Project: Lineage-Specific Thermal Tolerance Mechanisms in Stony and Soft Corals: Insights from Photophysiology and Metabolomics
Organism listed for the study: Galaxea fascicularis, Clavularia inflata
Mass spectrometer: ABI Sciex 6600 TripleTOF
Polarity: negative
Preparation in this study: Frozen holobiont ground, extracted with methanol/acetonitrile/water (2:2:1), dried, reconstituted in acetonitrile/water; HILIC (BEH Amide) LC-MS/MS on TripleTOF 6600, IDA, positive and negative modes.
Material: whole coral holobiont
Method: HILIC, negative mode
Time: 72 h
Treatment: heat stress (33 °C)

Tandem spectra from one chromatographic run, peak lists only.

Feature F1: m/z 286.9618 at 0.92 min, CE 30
> 40 % | 80.9169
≤ 10 % | 78.9208

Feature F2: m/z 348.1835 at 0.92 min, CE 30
> 40 % | 348.1826
10–40 % | 78.9190 / 124.0058
≤ 10 % | 80.9157 / 80.9220 / 155.0998 / 164.1472 / 183.1034 / 304.2720

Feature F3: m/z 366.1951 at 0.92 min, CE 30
> 40 % | 348.2612
10–40 % | 78.9184
≤ 10 % | 330.2376

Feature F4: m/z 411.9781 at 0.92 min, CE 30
> 40 % | 129.0119 / 173.0006 / 206.9876
10–40 % | 80.9157 / 101.0156 / 129.9952 / 161.9664
≤ 10 % | 44.0145 / 57.9756 / 57.9797 / 78.9148 / 78.9216 / 127.9791 / 178.9938

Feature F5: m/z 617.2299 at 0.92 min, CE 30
> 40 % | 78.9183
10–40 % | 80.9197

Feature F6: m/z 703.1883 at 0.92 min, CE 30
> 40 % | 577.2477 / 703.1865
≤ 10 % | 78.9187 / 80.9184 / 531.1672 / 579.2587 / 621.2561 / 639.1736 / 639.2056

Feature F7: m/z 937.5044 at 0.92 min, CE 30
> 40 % | 937.5119
≤ 10 % | 934.5371

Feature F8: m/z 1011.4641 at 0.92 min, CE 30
> 40 % | 1011.4673
10–40 % | 78.9185
≤ 10 % | 80.9185 / 937.4893 / 937.5212 / 1008.2292

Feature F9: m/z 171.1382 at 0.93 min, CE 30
> 40 % | 80.9192

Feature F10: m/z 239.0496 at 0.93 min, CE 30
> 40 % | 78.9194 / 159.0916
10–40 % | 80.9170 / 95.9771 / 223.0264
≤ 10 % | 59.0148 / 79.9572 / 96.9558 / 227.0288

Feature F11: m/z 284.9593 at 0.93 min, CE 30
> 40 % | 78.9189
≤ 10 % | 80.9172

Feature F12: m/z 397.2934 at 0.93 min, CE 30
> 40 % | 347.2588
10–40 % | 365.2706
≤ 10 % | 78.9180

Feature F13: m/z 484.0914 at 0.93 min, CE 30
> 40 % | 80.9161 / 277.1191
10–40 % | 78.9207
≤ 10 % | 217.1140 / 227.0193

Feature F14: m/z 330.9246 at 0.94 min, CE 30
> 40 % | 227.0231
≤ 10 % | 65.9972 / 78.9231 / 80.9195 / 96.9590 / 229.0134 / 229.0258

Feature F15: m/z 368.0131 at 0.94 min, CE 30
> 40 % | 80.9173
10–40 % | 78.9185

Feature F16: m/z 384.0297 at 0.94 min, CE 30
> 40 % | 78.9196 / 348.2546
10–40 % | 80.9160
≤ 10 % | 348.2754

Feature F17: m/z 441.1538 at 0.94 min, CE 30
> 40 % | 78.9194 / 80.9172

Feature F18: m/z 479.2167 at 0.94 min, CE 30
> 40 % | 80.9163
10–40 % | 78.9184
≤ 10 % | 227.0198

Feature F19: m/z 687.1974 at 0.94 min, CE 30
> 40 % | 561.2493 / 687.2015
10–40 % | 563.2501
≤ 10 % | 78.9177 / 80.9157 / 605.2631 / 607.2706

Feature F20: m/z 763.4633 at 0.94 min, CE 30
> 40 % | 763.4695
≤ 10 % | 657.5071

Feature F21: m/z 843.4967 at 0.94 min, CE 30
> 40 % | 843.5029
10–40 % | 78.9184 / 763.4663
≤ 10 % | 80.9161 / 769.5428 / 769.5776 / 783.5992

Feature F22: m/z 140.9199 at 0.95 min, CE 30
> 40 % | 78.9203

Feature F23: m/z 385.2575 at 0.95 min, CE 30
> 40 % | 265.1438 / 297.1682
10–40 % | 139.1128 / 169.1221 / 213.1479 / 221.1547 / 293.2101
≤ 10 % | 178.0980 / 183.0999 / 192.1152 / 211.1314 / 219.1392 / 227.1270 / 237.1505 / 249.2185 / 253.1796 / 255.1925 / 273.2161 / 278.1490 / 305.2101 / 317.2046 / 335.2230

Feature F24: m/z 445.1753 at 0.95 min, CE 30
> 40 % | 80.9167
10–40 % | 78.9188
≤ 10 % | 221.1513 / 265.1422 / 297.1725

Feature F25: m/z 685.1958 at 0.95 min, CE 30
> 40 % | 561.2480 / 685.2033
10–40 % | 78.9186
≤ 10 % | 561.3062 / 605.2664

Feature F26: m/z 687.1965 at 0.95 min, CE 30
> 40 % | 561.2510 / 687.1971
10–40 % | 80.9158
≤ 10 % | 78.9171 / 563.2462 / 605.2752

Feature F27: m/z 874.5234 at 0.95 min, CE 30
> 40 % | 780.5863
10–40 % | 778.5688 / 874.5308
≤ 10 % | 78.9183

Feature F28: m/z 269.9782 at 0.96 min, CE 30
> 40 % | 80.9176
≤ 10 % | 78.9196 / 79.9579

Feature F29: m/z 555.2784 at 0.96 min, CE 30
> 40 % | 555.2836
≤ 10 % | 225.0050

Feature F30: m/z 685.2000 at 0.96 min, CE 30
> 40 % | 561.2474 / 685.1979
10–40 % | 78.9185
≤ 10 % | 555.2815 / 605.2551

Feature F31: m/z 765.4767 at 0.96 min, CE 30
> 40 % | 765.4818

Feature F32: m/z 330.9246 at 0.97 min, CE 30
> 40 % | 227.0229
≤ 10 % | 229.0176

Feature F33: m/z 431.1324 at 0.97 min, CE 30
> 40 % | 78.9193 / 80.9173
10–40 % | 226.0355 / 226.0446 / 297.1785
≤ 10 % | 59.0127 / 101.0158 / 129.0067

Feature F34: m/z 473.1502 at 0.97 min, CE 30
> 40 % | 78.9191 / 80.9164

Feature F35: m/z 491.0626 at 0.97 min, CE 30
> 40 % | 78.9187
≤ 10 % | 80.9170 / 255.2292 / 321.1084

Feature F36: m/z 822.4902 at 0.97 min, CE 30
> 40 % | 726.5392 / 728.5544
10–40 % | 822.4953
≤ 10 % | 78.9217 / 279.2369 / 467.3328 / 726.4991 / 726.5833

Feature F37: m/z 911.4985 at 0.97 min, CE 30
> 40 % | 911.4972
≤ 10 % | 80.9184 / 365.2719 / 753.5590 / 780.5812 / 908.5869

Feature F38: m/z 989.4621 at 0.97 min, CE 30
> 40 % | 989.4611
10–40 % | 78.9181 / 397.1042 / 673.3479 / 911.4786
≤ 10 % | 80.9191 / 227.0267 / 301.2124 / 397.1489 / 655.3301 / 929.5270

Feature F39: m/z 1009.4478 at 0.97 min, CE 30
> 40 % | 1009.4537
10–40 % | 78.9182
≤ 10 % | 301.2066

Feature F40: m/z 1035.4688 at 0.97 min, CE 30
> 40 % | 1035.4692
10–40 % | 78.9199
≤ 10 % | 227.0193

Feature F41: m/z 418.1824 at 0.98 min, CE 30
> 40 % | 80.9168
10–40 % | 109.0305 / 139.0376
≤ 10 % | 59.0153 / 78.9152 / 78.9279 / 124.0090 / 127.0410 / 183.1072 / 249.1479

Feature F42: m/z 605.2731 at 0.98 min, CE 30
> 40 % | 561.2457
≤ 10 % | 78.9187 / 374.1822 / 408.1673 / 464.2212

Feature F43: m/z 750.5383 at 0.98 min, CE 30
> 40 % | 750.5401
10–40 % | 303.2279
≤ 10 % | 301.2130 / 446.2986 / 464.3110 / 676.4980 / 676.5246

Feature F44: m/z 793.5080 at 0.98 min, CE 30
> 40 % | 793.5106
≤ 10 % | 719.5375 / 741.5250

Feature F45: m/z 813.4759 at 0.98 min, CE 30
> 40 % | 813.4816
≤ 10 % | 717.5289 / 739.5110 / 752.5491 / 753.5403 / 793.5105

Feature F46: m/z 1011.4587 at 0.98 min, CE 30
> 40 % | 1011.4669
10–40 % | 78.9183
≤ 10 % | 80.9155 / 227.0214 / 813.4802

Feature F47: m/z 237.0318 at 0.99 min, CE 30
> 40 % | 78.9204
10–40 % | 79.9570
≤ 10 % | 80.9163 / 80.9636 / 130.0672

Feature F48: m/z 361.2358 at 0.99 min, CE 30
> 40 % | 59.0129 / 80.9164 / 95.0462 / 151.1115 / 167.1098 / 361.2320
10–40 % | 147.1155 / 153.0940 / 197.1221
≤ 10 % | 44.9979

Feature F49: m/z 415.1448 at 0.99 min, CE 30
> 40 % | 78.9187
10–40 % | 80.9175
≤ 10 % | 129.0113

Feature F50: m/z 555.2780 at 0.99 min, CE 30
> 40 % | 555.2842
≤ 10 % | 225.0086

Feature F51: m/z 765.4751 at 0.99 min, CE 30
> 40 % | 765.4800

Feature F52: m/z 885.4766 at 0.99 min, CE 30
> 40 % | 885.4798
≤ 10 % | 791.5374 / 865.5086 / 865.5477 / 865.5895

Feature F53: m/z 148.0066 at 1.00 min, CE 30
> 40 % | 70.0336

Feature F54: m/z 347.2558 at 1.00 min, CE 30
> 40 % | 347.2540
10–40 % | 78.9193 / 191.1115 / 227.0210 / 303.2648
≤ 10 % | 59.0181 / 80.9177 / 85.0302 / 111.0465 / 111.0575 / 121.0285

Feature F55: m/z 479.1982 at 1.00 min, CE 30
> 40 % | 78.9183
≤ 10 % | 80.9169 / 301.2210 / 347.2564

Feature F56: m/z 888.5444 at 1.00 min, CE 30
> 40 % | 888.5523
10–40 % | 794.5762
≤ 10 % | 78.9182 / 303.2306 / 634.3552 / 652.3474 / 780.5823 / 780.5961 / 792.5059 / 792.5430 / 792.5723 / 794.5488 / 794.6260 / 854.5861

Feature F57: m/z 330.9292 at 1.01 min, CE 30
> 40 % | 227.0211
≤ 10 % | 229.0245

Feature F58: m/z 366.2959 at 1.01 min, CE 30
> 40 % | 348.2618
≤ 10 % | 78.9184 / 330.2527

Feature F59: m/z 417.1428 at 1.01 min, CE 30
> 40 % | 80.9166
≤ 10 % | 78.9206 / 348.2686

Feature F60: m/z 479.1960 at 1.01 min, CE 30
> 40 % | 78.9193
10–40 % | 80.9170
≤ 10 % | 347.2498 / 365.2738

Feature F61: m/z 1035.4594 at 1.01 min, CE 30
> 40 % | 1035.4690
10–40 % | 78.9193
≤ 10 % | 227.0175 / 730.5540 / 752.5481 / 752.5723 / 826.5912 / 1032.1558

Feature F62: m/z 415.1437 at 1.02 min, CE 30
> 40 % | 78.9193 / 80.9169

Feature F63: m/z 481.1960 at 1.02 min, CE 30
> 40 % | 80.9164
≤ 10 % | 78.9180 / 245.0441 / 253.2151 / 347.2701
